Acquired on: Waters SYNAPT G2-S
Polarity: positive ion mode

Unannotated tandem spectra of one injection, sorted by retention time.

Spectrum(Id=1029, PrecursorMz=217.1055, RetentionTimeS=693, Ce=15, moz=[164.0744, 132.0838, 217.1072, 191.0852, 210.1964, 106.0658, 148.1092, 172.1113, 173.1047, 193.7728], height=[999, 680, 521, 404, 362, 271, 232, 203, 203, 203])

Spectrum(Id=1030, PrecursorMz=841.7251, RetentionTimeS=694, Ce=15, moz=[841.7257, 585.4833, 537.4857, 563.5032, 577.5143, 731.7193, 434.9551, 565.5106, 282.2939, 633.8477, 551.5150, 354.0202, 699.0718, 408.4070, 353.9637, 418.8926, 554.9326, 689.3344], height=[999, 77, 64, 57, 50, 43, 35, 32, 29, 29, 26, 25, 25, 24, 23, 23, 22, 22])

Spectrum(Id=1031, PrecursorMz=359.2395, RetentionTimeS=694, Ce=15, moz=[359.2389, 305.0385, 342.1709, 121.0614, 131.0855, 342.2456, 327.2138, 287.3484, 333.2056, 185.1178, 224.9853, 240.2664, 224.0339], height=[999, 71, 64, 42, 41, 41, 39, 36, 34, 32, 32, 32, 30])

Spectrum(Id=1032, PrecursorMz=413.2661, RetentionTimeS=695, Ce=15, moz=[329.7617, 324.2337, 282.0201, 336.7354, 357.2028, 373.0856, 316.7410, 355.3761, 228.1150], height=[999, 316, 183, 175, 166, 166, 158, 133, 125])

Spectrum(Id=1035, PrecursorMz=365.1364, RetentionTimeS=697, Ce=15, moz=[258.7471, 234.9777, 295.2736, 358.6923, 244.0774, 263.7087, 100.9248, 362.0331, 365.1335, 295.0981, 323.2223, 358.9574, 129.0714, 201.0482, 290.1645, 293.3301, 320.1906, 184.8869], height=[999, 537, 537, 537, 518, 407, 389, 389, 370, 351, 351, 314, 278, 278, 278, 278, 278, 259])

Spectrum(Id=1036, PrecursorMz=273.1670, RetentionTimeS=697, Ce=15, moz=[143.0887, 188.1419, 151.0993, 169.9288, 179.0731, 122.0595, 218.1182, 215.0705, 158.0939, 182.0838, 235.0710], height=[999, 472, 454, 436, 436, 400, 345, 327, 272, 272, 272])

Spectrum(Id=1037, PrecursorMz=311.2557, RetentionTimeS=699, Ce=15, moz=[225.1474, 203.0918, 156.0780, 273.1865, 267.2712, 270.1390], height=[999, 970, 617, 588, 586, 470])

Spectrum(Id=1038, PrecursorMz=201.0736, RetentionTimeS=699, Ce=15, moz=[159.1016, 183.1156, 172.0755, 117.0594, 146.0836, 143.0732, 157.0804], height=[999, 851, 814, 777, 703, 592, 518])

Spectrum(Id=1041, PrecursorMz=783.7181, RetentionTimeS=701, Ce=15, moz=[783.7202, 232.8975, 573.9262, 736.7480, 330.0042, 463.0527, 202.0905, 684.5364, 622.8936, 476.8704, 153.8150, 209.1329, 663.3898, 420.8756, 660.3547, 432.0831, 409.3008, 449.3014], height=[999, 31, 30, 26, 22, 20, 19, 19, 18, 17, 16, 16, 16, 16, 16, 15, 15, 14])

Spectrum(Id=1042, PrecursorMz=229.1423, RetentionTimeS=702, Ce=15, moz=[175.0740, 167.0750, 107.0591, 162.0564, 189.1117, 105.0454, 119.1162, 106.0523, 121.0807, 175.1321, 201.0369, 229.1447, 149.0809, 157.0735, 188.1437, 102.0459, 162.0218], height=[999, 916, 728, 645, 624, 603, 603, 583, 583, 416, 416, 416, 375, 375, 354, 312, 291])

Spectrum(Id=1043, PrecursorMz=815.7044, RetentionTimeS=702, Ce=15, moz=[815.7083, 537.4899, 560.4709, 675.8846, 262.9007, 462.0893, 535.7814, 481.1018, 552.5032, 728.8987, 538.5000, 559.4572, 566.0878, 304.8401, 559.4807, 488.3653, 547.1603, 461.0419], height=[999, 146, 58, 52, 49, 46, 41, 40, 34, 32, 31, 31, 31, 29, 29, 28, 28, 27])

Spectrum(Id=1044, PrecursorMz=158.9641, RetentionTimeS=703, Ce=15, moz=[143.0719, 115.0577, 130.0644, 122.0819, 145.0760], height=[999, 828, 571, 457, 428])

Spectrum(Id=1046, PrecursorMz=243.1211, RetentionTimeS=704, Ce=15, moz=[117.9167, 171.1971, 153.8307, 139.9378, 215.1392, 187.1054, 190.1294, 123.0947, 202.1811, 141.1387, 124.0900, 145.9491, 186.0831, 212.0905, 184.1652, 205.1222, 220.8835, 228.9425], height=[999, 999, 779, 739, 739, 659, 639, 579, 579, 559, 539, 539, 519, 519, 500, 460, 460, 460])

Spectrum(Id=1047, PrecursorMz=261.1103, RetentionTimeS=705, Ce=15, moz=[170.0104, 167.0693, 135.0928, 240.1879, 233.0708, 239.0835, 144.0510, 146.0501, 191.0485, 133.0733, 242.1134, 240.0468, 175.1155, 157.1711, 159.0915, 138.1184, 187.1001], height=[999, 762, 757, 683, 605, 579, 500, 500, 500, 490, 473, 444, 421, 394, 394, 368, 368])

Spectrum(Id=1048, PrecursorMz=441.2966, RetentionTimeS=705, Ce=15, moz=[416.8086, 441.2942, 403.3172, 247.0938, 303.3119, 386.9424, 201.7978, 112.8966, 224.9578, 283.8433, 135.1614, 387.2528, 160.1757], height=[999, 982, 525, 339, 339, 322, 305, 288, 288, 288, 271, 254, 237])

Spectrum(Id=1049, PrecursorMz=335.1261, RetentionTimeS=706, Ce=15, moz=[182.8969, 252.1556, 107.0870, 160.0423, 196.0884, 277.1413, 161.8104], height=[999, 916, 874, 708, 625, 625, 583])

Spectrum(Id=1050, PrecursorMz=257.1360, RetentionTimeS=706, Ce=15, moz=[249.1978, 146.0927, 106.0635, 202.1320, 229.1362, 241.1614, 149.8450, 178.0810, 106.0748], height=[999, 899, 799, 799, 566, 566, 524, 500, 466])

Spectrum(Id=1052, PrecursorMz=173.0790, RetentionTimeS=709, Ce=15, moz=[156.9735, 161.8401, 168.1071, 108.8887, 106.0656, 112.1271, 117.1152, 143.8336, 159.0932, 103.8985, 115.0539, 105.9059, 111.1417, 134.0903, 171.0720, 127.0517, 109.0768, 158.9747], height=[999, 871, 819, 794, 666, 666, 640, 640, 640, 615, 583, 578, 563, 538, 461, 453, 435, 435])

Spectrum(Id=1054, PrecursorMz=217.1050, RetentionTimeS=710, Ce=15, moz=[217.1013, 187.0960, 135.0686, 138.1171, 149.1050, 196.8961, 177.0506, 148.0717, 162.0999, 143.0705, 155.0700, 174.1266, 186.1995], height=[999, 866, 755, 577, 488, 440, 438, 422, 422, 355, 355, 333, 333])

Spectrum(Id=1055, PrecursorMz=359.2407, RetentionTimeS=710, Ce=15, moz=[359.2411, 280.2031, 191.1134, 317.2083, 244.1447, 121.9126, 299.0909, 117.0563, 190.1603], height=[999, 83, 50, 44, 42, 33, 33, 31, 31])

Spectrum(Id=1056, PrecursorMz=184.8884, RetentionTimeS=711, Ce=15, moz=[118.0660, 160.0871, 120.0783, 168.9760, 172.0835, 107.0606, 157.0626], height=[999, 742, 628, 628, 542, 514, 477])

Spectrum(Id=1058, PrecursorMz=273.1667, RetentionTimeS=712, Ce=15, moz=[124.0871, 112.0011, 176.0509, 239.7564, 180.9447, 182.0938, 237.9956, 137.8374, 239.1199, 238.9408, 148.0926, 150.1289, 224.0786, 243.2335, 168.0784, 253.8939, 147.9197, 205.7644], height=[999, 977, 910, 733, 711, 688, 688, 685, 666, 644, 622, 622, 600, 599, 577, 577, 575, 533])

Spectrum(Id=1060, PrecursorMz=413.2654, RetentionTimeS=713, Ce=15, moz=[298.1400, 112.9578, 310.7911, 140.0684, 239.0279, 334.2418, 357.1083, 390.0628, 175.1350, 392.9623], height=[999, 867, 762, 710, 631, 578, 500, 447, 368, 368])

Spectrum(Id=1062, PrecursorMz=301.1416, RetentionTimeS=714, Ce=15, moz=[133.0644, 242.1354, 246.2244, 204.1758, 275.0967], height=[999, 773, 641, 302, 283])

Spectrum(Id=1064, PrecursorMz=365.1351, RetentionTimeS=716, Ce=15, moz=[283.8243, 189.0281, 300.8103, 285.9076, 323.8560, 318.1239, 122.9125, 125.8881, 123.1431, 304.8401, 179.1040, 316.2922, 173.9266, 241.1316, 126.8742, 282.2397, 112.9806, 185.9508], height=[999, 878, 848, 696, 666, 651, 545, 530, 515, 469, 454, 454, 439, 439, 424, 424, 409, 409])

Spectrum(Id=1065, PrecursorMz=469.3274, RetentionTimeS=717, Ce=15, moz=[469.3251, 459.9368, 302.1432, 191.1397, 123.1205, 401.1048, 458.4944], height=[999, 472, 432, 297, 283, 270, 270])

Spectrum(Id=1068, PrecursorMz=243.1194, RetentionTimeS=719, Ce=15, moz=[202.1346, 107.0607, 108.0466, 210.0916, 200.1195, 130.0644, 145.0783, 157.9770, 189.0739], height=[999, 761, 741, 741, 644, 612, 612, 612, 580])

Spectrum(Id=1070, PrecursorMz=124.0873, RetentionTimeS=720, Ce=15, moz=[124.0887, 115.9244, 110.1330, 118.0251, 116.9855], height=[999, 281, 250, 211, 197])

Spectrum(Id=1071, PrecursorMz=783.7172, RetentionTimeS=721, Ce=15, moz=[783.7180, 417.8040, 380.7881, 468.3067, 717.7131, 393.1120, 429.8474, 530.0602, 566.0984, 768.6464, 584.9776, 773.4467, 197.9555, 416.0972, 480.5555, 632.5056, 418.7358, 759.7739], height=[999, 35, 29, 28, 26, 25, 24, 24, 23, 22, 20, 20, 20, 20, 19, 19, 18, 18])

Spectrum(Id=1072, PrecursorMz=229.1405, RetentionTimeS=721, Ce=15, moz=[216.0790, 118.8671, 146.0971, 191.1546, 210.0528, 146.1785, 214.1165, 146.1208, 174.1303, 212.2322, 187.1225], height=[999, 866, 621, 577, 422, 400, 400, 333, 333, 333, 311])

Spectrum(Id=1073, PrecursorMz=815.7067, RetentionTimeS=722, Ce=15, moz=[815.7104, 559.4664, 537.4830, 551.5070, 348.3046, 573.4817, 398.3361, 545.4553, 589.7094, 574.4847, 559.2691, 381.3423, 383.3924, 395.9422, 281.0687, 630.9649, 656.7258, 589.1674], height=[999, 74, 56, 49, 44, 43, 42, 38, 36, 35, 33, 32, 29, 29, 28, 28, 28, 27])

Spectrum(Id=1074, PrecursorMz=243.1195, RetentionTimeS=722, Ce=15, moz=[150.1103, 124.0908, 174.1083, 114.0924, 132.0842, 171.0906, 172.1092, 169.0728, 202.1098], height=[999, 800, 518, 442, 392, 375, 357, 339, 285])

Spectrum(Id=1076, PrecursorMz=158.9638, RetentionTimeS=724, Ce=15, moz=[141.0894, 105.9469, 101.9138, 140.0512, 146.0692, 132.0792, 119.0570, 123.0801, 122.0735, 124.9957, 105.8888, 128.0587, 121.8635, 105.9252, 133.9363, 120.0693, 118.0151, 143.0702], height=[999, 956, 765, 701, 680, 659, 616, 573, 527, 510, 446, 446, 442, 425, 425, 404, 319, 319])

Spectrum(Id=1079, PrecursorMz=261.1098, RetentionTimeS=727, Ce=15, moz=[175.0862, 124.0859, 190.1580, 105.0459, 209.1083, 230.0720, 207.1307, 174.1299, 213.9806], height=[999, 974, 974, 924, 749, 749, 475, 350, 350])

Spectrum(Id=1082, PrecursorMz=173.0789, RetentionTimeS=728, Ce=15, moz=[144.0822, 132.0091, 143.0777, 159.8335, 110.9787, 167.9728, 117.0570, 124.0154, 159.0931, 157.0872, 149.1054, 150.1043, 114.9812, 142.0775, 173.0796, 107.9552, 125.1017, 162.8448], height=[999, 972, 918, 918, 891, 864, 810, 756, 675, 672, 621, 621, 594, 594, 540, 513, 513, 513])

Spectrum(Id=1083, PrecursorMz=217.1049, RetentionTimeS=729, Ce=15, moz=[149.0591, 179.1155, 137.1070, 175.1307, 131.0840, 118.0668, 159.0740, 202.1231, 176.1183, 120.0105, 137.0932, 161.0415, 204.1107, 135.0915], height=[999, 877, 707, 630, 609, 560, 512, 487, 439, 383, 366, 366, 366, 341])

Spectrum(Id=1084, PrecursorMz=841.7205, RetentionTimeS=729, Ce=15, moz=[841.7200, 837.4933, 559.4723, 564.5032, 400.2050, 750.8470, 563.5067, 354.8524, 585.4850, 403.9153, 712.8950, 459.7869, 558.4462, 361.1675, 424.7910, 586.4811, 721.4844, 574.8738], height=[999, 48, 43, 38, 33, 26, 25, 25, 23, 22, 22, 21, 21, 18, 18, 18, 18, 18])

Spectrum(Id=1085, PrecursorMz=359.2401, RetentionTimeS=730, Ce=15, moz=[359.2389, 319.2355, 258.7822, 299.1808, 119.0864, 143.0873, 160.0032, 313.1632, 300.2896, 344.9704, 300.1064], height=[999, 72, 61, 59, 51, 39, 37, 37, 35, 35, 31])

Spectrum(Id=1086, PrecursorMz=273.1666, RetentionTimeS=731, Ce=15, moz=[145.0844, 255.1519, 152.1134, 160.1097, 147.1046, 273.1669, 231.1050, 218.1149, 240.1382, 120.0547, 268.9584, 130.0659, 140.0606, 165.1276, 214.1564, 232.0748], height=[999, 849, 774, 749, 599, 575, 549, 475, 450, 400, 400, 375, 375, 375, 375, 375])

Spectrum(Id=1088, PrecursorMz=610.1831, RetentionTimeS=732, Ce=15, moz=[355.0684, 266.9993, 281.0504, 356.0720, 221.0832, 357.0699, 267.9993, 149.0450, 147.0656, 400.9840, 268.9979, 415.0403, 610.1862, 401.9795, 283.0464, 222.0807, 282.0528, 148.0707], height=[999, 878, 552, 513, 447, 291, 219, 215, 208, 202, 177, 122, 119, 116, 110, 99, 89, 68])

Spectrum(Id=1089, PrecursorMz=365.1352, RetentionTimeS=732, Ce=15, moz=[184.8900, 279.8416, 196.0414, 365.1368, 226.1954, 301.2298, 208.7981, 343.9659, 128.0198, 213.1006, 172.0639, 163.0318, 282.8798, 284.9979, 294.3582], height=[999, 823, 783, 744, 509, 470, 431, 431, 392, 392, 372, 313, 313, 294, 294])

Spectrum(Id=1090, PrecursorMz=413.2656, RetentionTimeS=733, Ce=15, moz=[413.2679, 306.2097, 356.1512, 218.1038, 390.8017, 237.9622, 355.1625, 371.1628, 303.6887, 326.9676, 194.9612, 159.0799, 189.0124, 409.0013], height=[999, 660, 559, 525, 491, 457, 390, 390, 322, 322, 305, 288, 254, 237])

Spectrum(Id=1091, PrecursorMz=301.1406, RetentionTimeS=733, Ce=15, moz=[107.9672, 275.1025, 216.1402, 129.0715, 108.0808, 105.0687, 254.1969, 187.1072], height=[999, 877, 731, 585, 551, 533, 439, 366])

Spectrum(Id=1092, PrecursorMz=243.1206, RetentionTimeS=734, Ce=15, moz=[230.1573, 147.1066, 160.1149, 230.1884, 172.1041, 217.1098, 124.0884, 157.0657, 186.1011, 119.0748], height=[999, 859, 767, 743, 697, 627, 553, 349, 349, 325])

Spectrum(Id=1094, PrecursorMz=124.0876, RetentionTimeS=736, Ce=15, moz=[109.7412, 113.8143, 120.0284, 124.0906, 104.3112, 113.6663, 104.6129, 104.8248, 106.1784, 122.3108, 116.8237, 105.3177, 118.4968, 114.4668, 124.0863], height=[999, 645, 603, 558, 520, 500, 458, 437, 395, 395, 350, 346, 333, 312, 167])

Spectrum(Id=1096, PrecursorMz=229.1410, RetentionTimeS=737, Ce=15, moz=[229.1417, 148.0869, 164.0929, 167.0697, 214.0874, 132.0776, 128.0541, 191.8405, 172.0939, 212.1435, 188.0880], height=[999, 993, 447, 368, 368, 315, 302, 276, 223, 209, 197])

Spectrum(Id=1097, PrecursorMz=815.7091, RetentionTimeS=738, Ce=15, moz=[815.7066, 752.9887, 559.4805, 573.4811, 559.4585, 572.7750, 702.4495, 574.4904, 634.5724, 737.5121, 418.7008, 158.9617, 537.4799, 402.7210, 392.2628, 590.3898, 616.5019, 525.3623], height=[999, 72, 69, 65, 53, 48, 48, 44, 40, 40, 39, 37, 37, 33, 31, 30, 30, 28])

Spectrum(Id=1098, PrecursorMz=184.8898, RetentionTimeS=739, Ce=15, moz=[160.0874, 117.0576, 156.0863], height=[999, 814, 777])

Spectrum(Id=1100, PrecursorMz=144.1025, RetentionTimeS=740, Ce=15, moz=[136.9086, 124.9123, 132.0674, 126.1003, 125.0130, 103.9578, 144.1037], height=[999, 925, 814, 777, 740, 703, 549])

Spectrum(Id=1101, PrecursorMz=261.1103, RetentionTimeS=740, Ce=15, moz=[206.1608, 101.8757, 133.0785, 230.0790, 242.1981, 218.1411, 190.0627, 167.0767, 246.1856, 128.9553, 155.1747, 178.0687, 189.1068, 222.1145, 232.9754, 131.9136], height=[999, 885, 771, 742, 685, 653, 628, 599, 542, 485, 485, 457, 428, 428, 428, 400])

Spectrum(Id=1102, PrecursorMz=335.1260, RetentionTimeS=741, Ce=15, moz=[145.0999, 203.0683, 226.2183, 291.1872, 179.0661, 200.1674, 140.9031, 174.1402, 236.1066], height=[999, 849, 727, 697, 637, 606, 576, 424, 424])

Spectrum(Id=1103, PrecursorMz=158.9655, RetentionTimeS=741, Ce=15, moz=[116.0487, 132.0693, 117.0553], height=[999, 675, 405])

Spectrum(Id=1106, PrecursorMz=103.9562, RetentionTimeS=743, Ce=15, moz=[100.9982, 100.0399], height=[999, 484])

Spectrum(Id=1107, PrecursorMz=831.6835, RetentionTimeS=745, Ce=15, moz=[831.6779, 526.4706, 355.0755, 342.0177, 689.5581, 766.5162, 458.8518, 739.2380, 339.1723, 415.0367, 512.7157, 831.6912, 615.5336, 368.8758, 742.1717, 696.0193, 768.6797, 552.4948], height=[999, 780, 683, 663, 644, 624, 605, 546, 527, 527, 527, 488, 468, 449, 429, 371, 371, 351])

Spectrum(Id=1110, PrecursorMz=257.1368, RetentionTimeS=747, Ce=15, moz=[184.1109, 202.1068, 146.0863, 122.0952, 131.0842, 150.0928, 162.1299, 200.1089], height=[999, 999, 761, 571, 571, 380, 357, 357])

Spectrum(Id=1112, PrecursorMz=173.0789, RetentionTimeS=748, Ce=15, moz=[144.0827, 106.9743, 119.1137, 145.1577, 119.9194, 158.0776, 133.0657, 129.9605, 107.9524, 110.9506, 147.0943, 150.9815, 156.1650, 110.0104, 111.8886, 123.0932, 133.0764, 150.1269], height=[999, 970, 970, 913, 856, 828, 689, 685, 628, 628, 628, 542, 542, 514, 485, 485, 457, 457])

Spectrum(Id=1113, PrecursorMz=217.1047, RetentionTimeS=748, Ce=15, moz=[106.0680, 122.0712, 146.0992, 146.0718, 201.8768, 121.1186, 176.1185, 161.0759, 160.1131, 176.0922, 151.1081, 172.8556, 178.0623, 204.1427], height=[999, 644, 580, 500, 419, 387, 387, 366, 354, 334, 306, 242, 242, 242])

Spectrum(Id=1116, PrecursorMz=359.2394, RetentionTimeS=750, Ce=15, moz=[359.2439, 274.1731, 313.9896, 336.8129, 229.0826, 146.1021, 269.3095, 241.1135, 319.1881], height=[999, 127, 99, 80, 65, 59, 53, 46, 46])

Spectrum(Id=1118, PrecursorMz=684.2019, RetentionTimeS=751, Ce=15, moz=[341.0149, 341.0211, 221.0847, 429.0897, 266.9950, 207.0327, 355.0733, 342.0188, 430.0855, 343.0136, 267.0032, 280.3088, 357.0685, 281.0529, 650.9979, 147.0683, 665.3352, 684.2090], height=[999, 980, 865, 782, 554, 550, 505, 436, 406, 365, 324, 293, 245, 243, 230, 223, 215, 203])

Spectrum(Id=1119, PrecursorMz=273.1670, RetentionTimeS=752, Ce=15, moz=[273.1696, 150.0810, 252.7600, 148.0943, 216.1730, 181.0837, 180.0052, 143.0744, 168.0756, 256.1673, 247.2224, 215.1857, 193.0282, 104.0310, 175.1219, 222.9138, 235.9951, 253.8411], height=[999, 494, 443, 433, 381, 299, 278, 227, 216, 216, 206, 196, 165, 155, 155, 155, 155, 155])

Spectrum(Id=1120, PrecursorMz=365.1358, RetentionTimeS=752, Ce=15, moz=[365.1374, 265.0596, 264.1042, 244.9273, 184.8880, 184.9805, 231.0942, 243.0972, 211.0292, 230.1417, 323.1865, 325.2791], height=[999, 394, 343, 333, 232, 190, 182, 182, 172, 151, 151, 151])

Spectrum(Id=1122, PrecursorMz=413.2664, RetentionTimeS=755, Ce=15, moz=[301.1809, 100.9298, 244.8863, 329.0965, 305.0998, 293.2340, 359.1768, 384.1726], height=[999, 610, 440, 356, 339, 322, 322, 254])

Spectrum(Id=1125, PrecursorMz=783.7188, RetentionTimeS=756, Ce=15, moz=[783.7189, 340.9197, 376.8972, 446.8356, 769.1058, 468.8036, 573.6441, 107.9930, 497.7575, 304.7979, 603.8787, 625.9883, 771.0207, 405.9742, 747.1788, 771.1667, 616.6230, 664.6669], height=[999, 27, 22, 21, 19, 19, 18, 18, 18, 16, 16, 16, 15, 15, 15, 15, 14, 14])

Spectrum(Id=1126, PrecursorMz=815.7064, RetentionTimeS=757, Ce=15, moz=[815.7077, 716.5773, 559.4714, 593.2023, 806.8400, 434.3671, 424.1276, 551.4993, 717.6917, 373.1175, 634.1481, 537.4911, 539.5034, 655.6039, 782.5088, 588.1605, 573.4910, 773.4318], height=[999, 47, 43, 40, 39, 37, 32, 30, 30, 29, 29, 28, 28, 27, 27, 26, 25, 24])

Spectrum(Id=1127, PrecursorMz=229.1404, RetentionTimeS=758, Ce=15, moz=[158.0962, 168.0571, 148.1088, 182.1911, 148.0894, 147.1048, 190.1428, 179.2325, 180.0822, 129.0923, 147.9172, 197.1166, 107.0607, 148.0953, 172.7944, 162.1122, 174.1025, 174.1257], height=[999, 722, 584, 569, 369, 338, 323, 307, 304, 301, 292, 292, 271, 256, 246, 230, 230, 215])

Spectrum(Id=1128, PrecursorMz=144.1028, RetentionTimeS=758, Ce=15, moz=[144.0932], height=[999])

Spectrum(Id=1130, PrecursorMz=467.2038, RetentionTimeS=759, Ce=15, moz=[467.2047, 355.0838, 447.2289, 237.9238, 424.8116, 387.7701, 113.1021, 198.9639, 451.8530, 119.8460, 175.1886, 311.0993, 357.0877, 350.2162, 355.0723, 398.3903, 183.0154, 384.4247], height=[999, 818, 680, 669, 612, 578, 544, 465, 453, 431, 419, 419, 408, 397, 389, 385, 374, 374])

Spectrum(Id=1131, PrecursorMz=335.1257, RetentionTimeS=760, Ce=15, moz=[205.1986, 238.8294, 239.7846, 184.8856, 209.8600, 272.9356, 243.1048, 302.1546, 310.1635, 118.9889, 152.0706, 160.0927, 214.0932, 297.0986, 322.2006], height=[999, 565, 565, 543, 543, 543, 456, 434, 434, 369, 348, 348, 326, 326, 304])

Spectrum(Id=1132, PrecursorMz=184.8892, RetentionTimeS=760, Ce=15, moz=[158.0969, 173.0961, 113.1132, 148.0864, 182.0962], height=[999, 740, 620, 517, 327])

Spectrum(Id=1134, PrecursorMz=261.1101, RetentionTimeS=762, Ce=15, moz=[176.1189, 206.0910, 261.1124, 230.0747, 186.9769, 189.1169, 156.0603, 205.8447], height=[999, 683, 657, 526, 500, 421, 368, 368])

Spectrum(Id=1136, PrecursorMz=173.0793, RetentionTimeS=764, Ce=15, moz=[160.1298, 144.9603, 144.0784, 115.0560, 132.0840, 157.0872, 107.0268, 112.9823, 154.1495, 102.9061, 142.1397, 115.1313, 164.0193, 169.1381, 106.9482, 142.0620, 124.0425, 119.0344], height=[999, 666, 506, 480, 415, 372, 370, 346, 346, 333, 306, 293, 280, 280, 266, 262, 253, 240])

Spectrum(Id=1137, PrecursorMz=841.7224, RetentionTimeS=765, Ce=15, moz=[841.7221, 537.4879, 823.9500, 121.1007, 267.9633, 643.4305, 593.6949, 442.7315, 551.3388, 674.1916, 523.5660, 727.2562, 564.5010, 596.2697, 561.2222, 563.5121, 656.8970, 793.9779], height=[999, 82, 49, 44, 38, 38, 35, 34, 33, 32, 31, 30, 28, 27, 23, 23, 23, 23])

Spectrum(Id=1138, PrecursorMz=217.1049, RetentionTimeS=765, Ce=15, moz=[217.1057, 135.0902, 137.1763, 146.0702, 159.0573, 178.1355, 158.0704, 159.0794, 141.8196, 104.9791, 137.1121, 143.0732], height=[999, 940, 940, 875, 852, 705, 500, 488, 470, 441, 411, 411])

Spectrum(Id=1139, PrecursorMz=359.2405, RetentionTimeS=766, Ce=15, moz=[359.2431, 326.9707, 333.9225, 255.1548, 342.2698, 344.1500], height=[999, 52, 52, 41, 41, 41])
